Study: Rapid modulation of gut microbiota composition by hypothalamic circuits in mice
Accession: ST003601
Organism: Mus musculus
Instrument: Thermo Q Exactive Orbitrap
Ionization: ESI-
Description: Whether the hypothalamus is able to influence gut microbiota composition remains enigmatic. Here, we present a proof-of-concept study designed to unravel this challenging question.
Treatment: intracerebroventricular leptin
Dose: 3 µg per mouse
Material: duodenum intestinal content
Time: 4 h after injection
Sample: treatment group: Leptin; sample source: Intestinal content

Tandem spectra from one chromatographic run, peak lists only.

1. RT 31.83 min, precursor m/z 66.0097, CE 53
mz,intensity
66.0099,100
60.7461,1

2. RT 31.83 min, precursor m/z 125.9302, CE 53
mz,intensity
125.9305,100
65.9985,27
65.0917,20
67.0027,20
79.0001,19

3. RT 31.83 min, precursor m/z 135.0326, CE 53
mz,intensity
92.0264,100
135.0327,87
65.0145,44
99.9269,31
89.9796,22
91.9894,21
119.8696,19
51.0694,17
67.0608,17

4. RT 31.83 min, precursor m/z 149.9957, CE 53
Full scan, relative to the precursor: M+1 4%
mz,intensity
91.9917,100
128.7900,77
103.7670,67
137.8755,64
98.7476,64
67.8204,54
57.8965,49

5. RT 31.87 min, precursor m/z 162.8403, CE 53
mz,intensity
61.9883,100
162.8404,44

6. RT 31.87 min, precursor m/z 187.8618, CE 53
mz,intensity
61.9883,100
141.8695,63
159.8798,45
187.8628,5
91.9929,5

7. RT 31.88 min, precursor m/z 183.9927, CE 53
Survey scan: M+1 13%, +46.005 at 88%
mz,intensity
68.9958,100
69.9992,46
113.9904,23
112.9870,10

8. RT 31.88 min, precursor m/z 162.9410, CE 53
mz,intensity
61.9883,100
91.9898,5

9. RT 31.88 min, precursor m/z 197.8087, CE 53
mz,intensity
61.9883,100
162.8408,68
160.8435,34
68.9958,24
91.9923,22
147.1182,17

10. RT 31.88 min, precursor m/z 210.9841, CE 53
mz,intensity
91.9924,100
68.9959,77
138.9987,47
66.0766,46

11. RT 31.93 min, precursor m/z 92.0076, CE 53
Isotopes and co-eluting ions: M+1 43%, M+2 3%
mz,intensity
66.9196,100
50.9965,98
50.2104,94
54.5259,88

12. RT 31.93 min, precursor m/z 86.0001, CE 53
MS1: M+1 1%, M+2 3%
mz,intensity
86.0002,100
72.2465,4
57.0167,4
59.5757,4

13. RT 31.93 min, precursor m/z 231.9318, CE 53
mz,intensity
61.9883,100
99.9269,13
91.9901,8
212.0776,5
214.0189,5
57.0041,5

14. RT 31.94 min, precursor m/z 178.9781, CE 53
mz,intensity
84.9912,100
84.8734,24
91.9934,24
114.9293,23

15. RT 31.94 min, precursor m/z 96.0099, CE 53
mz,intensity
68.0142,100
50.0034,48
96.0101,40
91.9938,18

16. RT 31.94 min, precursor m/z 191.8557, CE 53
mz,intensity
61.9882,100
145.8655,31
92.9991,28
91.9913,23
61.9858,21

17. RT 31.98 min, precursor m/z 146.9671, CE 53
mz,intensity
61.9883,100

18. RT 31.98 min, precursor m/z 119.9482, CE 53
mz,intensity
61.9883,100

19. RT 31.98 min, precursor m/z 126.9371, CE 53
mz,intensity
82.9465,100
112.1192,6
51.9573,5

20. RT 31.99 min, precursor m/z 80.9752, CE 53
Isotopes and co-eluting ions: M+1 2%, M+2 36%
mz,intensity
78.0570,100
63.7396,92
59.1472,91
51.1527,83

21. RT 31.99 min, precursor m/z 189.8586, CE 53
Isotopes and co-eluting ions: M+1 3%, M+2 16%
mz,intensity
61.9883,100
143.8667,48
161.8772,31
189.8596,8
125.8441,5
72.8832,4

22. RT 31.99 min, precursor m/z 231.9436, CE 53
mz,intensity
61.9883,100
99.9268,18
146.9677,6
91.9905,6
89.9748,5
108.9646,4

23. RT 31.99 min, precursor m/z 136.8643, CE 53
mz,intensity
136.8646,100
65.9988,34
79.9581,29
91.9937,26
80.9660,22
52.0587,17

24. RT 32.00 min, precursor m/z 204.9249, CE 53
mz,intensity
61.9883,100
91.9887,9
91.9935,9
78.9152,7

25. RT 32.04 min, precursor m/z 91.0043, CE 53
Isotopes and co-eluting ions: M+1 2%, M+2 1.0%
mz,intensity
75.2135,100
82.5465,93
74.1139,88

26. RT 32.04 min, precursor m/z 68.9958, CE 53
mz,intensity
50.0069,100
60.6143,93

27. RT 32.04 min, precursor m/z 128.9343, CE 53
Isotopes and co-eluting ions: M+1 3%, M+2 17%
mz,intensity
84.9436,100
91.9927,11
85.0302,8
122.1488,8
68.0717,7

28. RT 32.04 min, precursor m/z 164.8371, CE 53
mz,intensity
164.8379,100
61.9883,50
59.0825,16
57.9839,15
50.9351,14

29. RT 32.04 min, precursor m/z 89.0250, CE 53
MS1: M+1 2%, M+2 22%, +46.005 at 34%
mz,intensity
89.0250,100

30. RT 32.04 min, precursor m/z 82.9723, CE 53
mz,intensity
80.4306,100
78.6766,98
52.9726,93
66.5503,89
57.3801,82

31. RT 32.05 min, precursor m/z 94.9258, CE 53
mz,intensity
94.9262,100
91.9925,86
89.0093,42
62.4240,35

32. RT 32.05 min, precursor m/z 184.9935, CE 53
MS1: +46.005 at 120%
mz,intensity
68.9958,100
91.9888,21
114.9909,16
62.0425,12

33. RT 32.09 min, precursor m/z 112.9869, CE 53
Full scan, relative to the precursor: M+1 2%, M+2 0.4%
mz,intensity
68.9958,100
112.9871,5

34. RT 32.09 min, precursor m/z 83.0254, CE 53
mz,intensity
83.0256,100
58.3014,7

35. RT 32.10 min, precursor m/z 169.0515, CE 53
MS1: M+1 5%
mz,intensity
91.9921,100
83.0143,62
169.0512,57
156.8389,48
75.0750,41

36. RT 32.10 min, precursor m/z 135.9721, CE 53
mz,intensity
61.9883,100
135.9721,18
91.9924,10
85.9515,5
60.9817,4

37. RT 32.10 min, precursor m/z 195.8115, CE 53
mz,intensity
160.8437,100
91.9917,57
195.8126,36
61.9884,28
146.9506,22

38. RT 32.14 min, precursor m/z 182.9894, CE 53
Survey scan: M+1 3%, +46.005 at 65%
mz,intensity
68.9958,100
112.9871,28

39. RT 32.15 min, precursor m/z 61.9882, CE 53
mz,intensity
61.9884,100

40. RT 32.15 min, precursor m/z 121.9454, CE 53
mz,intensity
61.9884,100

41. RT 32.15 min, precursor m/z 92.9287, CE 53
mz,intensity
65.0145,100
92.9291,69
65.9987,47
64.0067,33
52.9275,16

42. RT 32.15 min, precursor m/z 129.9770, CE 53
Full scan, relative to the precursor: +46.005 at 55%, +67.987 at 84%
mz,intensity
61.9884,100
91.9915,15
50.9745,8
52.0572,7

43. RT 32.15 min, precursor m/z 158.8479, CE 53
mz,intensity
158.8479,100
68.9960,79
91.9900,73
70.8859,50

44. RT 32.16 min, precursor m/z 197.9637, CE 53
mz,intensity
61.9883,100
162.8412,54
68.9958,28
104.9753,13
184.0520,11
87.0790,11
112.9872,11

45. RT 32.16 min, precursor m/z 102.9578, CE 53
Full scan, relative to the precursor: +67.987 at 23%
mz,intensity
61.9883,100
79.8788,31
55.0161,30
69.1225,29
57.1086,29
54.6773,28

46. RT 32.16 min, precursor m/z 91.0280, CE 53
mz,intensity
62.9193,100
56.1622,95
67.5988,91

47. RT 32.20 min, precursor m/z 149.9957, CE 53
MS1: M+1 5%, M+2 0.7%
mz,intensity
149.9954,100
106.0059,66
102.7397,17
53.7006,16
65.3690,16
106.5913,15
105.8406,15
63.0928,14
53.7429,13
51.6769,12
52.2695,12
53.7284,12

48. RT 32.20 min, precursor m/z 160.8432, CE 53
mz,intensity
160.8434,100
91.9893,11
159.1491,6
153.2001,5
91.9942,5
64.9075,5

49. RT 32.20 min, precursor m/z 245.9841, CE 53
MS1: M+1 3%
mz,intensity
61.9883,100

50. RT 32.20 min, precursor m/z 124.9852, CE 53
mz,intensity
61.9884,100
96.9610,9

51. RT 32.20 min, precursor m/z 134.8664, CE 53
mz,intensity
134.8669,100
92.0265,18
65.0147,13
99.9270,8
66.0099,8
